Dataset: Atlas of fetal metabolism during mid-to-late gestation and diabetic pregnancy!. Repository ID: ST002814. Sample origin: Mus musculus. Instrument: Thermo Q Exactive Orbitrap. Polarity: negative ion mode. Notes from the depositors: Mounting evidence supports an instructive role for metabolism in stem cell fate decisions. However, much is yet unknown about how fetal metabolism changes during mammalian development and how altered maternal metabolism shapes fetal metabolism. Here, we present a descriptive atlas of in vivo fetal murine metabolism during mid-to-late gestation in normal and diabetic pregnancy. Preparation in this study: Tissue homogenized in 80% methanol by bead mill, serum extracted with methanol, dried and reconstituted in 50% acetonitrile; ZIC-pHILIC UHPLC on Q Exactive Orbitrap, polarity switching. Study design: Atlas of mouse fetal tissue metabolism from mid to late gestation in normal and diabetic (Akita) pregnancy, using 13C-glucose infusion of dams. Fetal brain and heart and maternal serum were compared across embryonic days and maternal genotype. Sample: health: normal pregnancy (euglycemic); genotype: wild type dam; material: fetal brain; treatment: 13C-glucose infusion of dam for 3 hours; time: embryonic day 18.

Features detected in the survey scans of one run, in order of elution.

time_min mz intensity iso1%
7.36 386.1432 6.1e5 9
7.36 175.0124 4.7e5 -
7.36 365.0330 4.5e5 14
7.36 149.0729 3.2e5 -
7.36 787.1101 3.0e5 35
7.36 175.0833 2.7e5 -
7.36 99.0067 2.6e5 -
7.36 102.0177 2.6e5 -
7.36 112.9858 2.4e5 -
7.36 88.0470 2.2e5 -
7.36 131.0570 1.9e5 -
7.36 175.0349 1.9e5 -
7.41 175.0224 1.4e8 7
7.41 351.0539 1.3e7 13
7.41 346.0528 5.5e6 13
7.41 174.0148 4.9e6 21
7.41 115.0015 1.5e6 -
7.41 87.0068 3.5e5 -
7.41 349.0384 3.1e5 -
7.41 145.0777 2.8e5 -
7.41 113.0335 2.1e5 -
7.41 793.1660 2.1e5 46
7.41 130.0753 2.0e5 -
7.41 276.1289 2.0e5 19
7.46 145.0596 3.1e7 16
7.46 88.0385 1.9e7 -
7.46 662.0963 2.2e6 33
7.46 148.0696 1.3e6 -
7.46 174.9969 1.1e6 7
7.46 112.0495 9.7e5 6
7.46 127.0491 8.3e5 -
7.46 540.0491 3.2e5 22
7.46 108.0104 2.5e5 -
7.51 131.0440 2.1e6 7
7.51 175.0498 5.9e5 13
7.51 145.0404 2.9e5 -
7.51 146.0570 2.0e5 -
7.51 174.9919 1.9e5 -
7.56 371.0799 1.2e6 15
7.56 350.0461 4.1e5 -
7.56 379.0657 3.9e5 11
7.61 367.0486 2.8e6 13
7.61 431.0874 1.6e6 13
7.61 382.5470 2.2e5 -
7.67 385.0592 1.5e6 13
7.67 149.0536 1.1e6 -
7.67 482.1046 2.1e5 -
7.72 306.0741 2.7e7 12
7.72 152.5324 1.3e6 12
7.72 390.0775 5.1e5 12
7.72 337.0750 3.7e5 14
7.72 364.0855 2.7e5 25
7.72 154.0598 2.7e5 -
7.72 613.1553 2.4e5 44
7.76 96.9676 6.1e6 -
7.76 188.0542 2.0e6 14
7.76 147.0277 1.9e6 8
7.76 286.0579 1.2e6 18
7.76 104.0607 4.5e5 -
7.76 338.0701 3.9e5 -
7.76 322.0753 3.9e5 -
7.76 521.1276 3.6e5 20
7.76 231.0600 3.2e5 -
7.76 292.0780 3.2e5 -
7.76 281.0427 1.9e5 -
7.76 306.0924 1.8e5 -
7.81 161.0433 3.6e6 11
7.81 104.0333 1.2e6 11
7.81 78.9571 9.1e5 -
7.81 489.1384 4.6e5 19
7.81 146.0249 3.6e5 -
7.81 261.0707 3.4e5 14
7.81 147.0409 2.5e5 -
7.81 146.0495 2.1e5 -
7.86 146.0437 4.4e7 -
7.86 148.0504 1.6e7 -
7.86 147.0470 1.5e7 -
7.86 214.0464 1.2e7 5
7.86 149.0537 4.7e6 1
7.86 102.0540 3.6e6 -
7.86 128.0332 2.0e6 -
7.86 150.0570 1.4e6 16
7.86 103.0574 9.1e5 -
7.86 133.0313 7.8e5 -
7.86 350.0700 6.8e5 16
7.86 104.0607 6.7e5 -
7.86 130.0399 5.8e5 -
7.86 129.0365 5.6e5 -
7.86 397.1112 4.6e5 -
7.86 105.0640 2.0e5 -
7.91 244.0570 1.9e7 6
7.91 96.9676 1.3e7 -
7.91 182.0565 4.5e6 5
7.91 329.1091 1.2e6 -
7.91 122.9831 9.4e5 -
7.91 152.0096 5.0e5 -
7.91 330.1126 5.0e5 -
7.91 331.1159 4.4e5 35
7.91 225.0624 4.1e5 -
7.91 427.1214 4.0e5 -
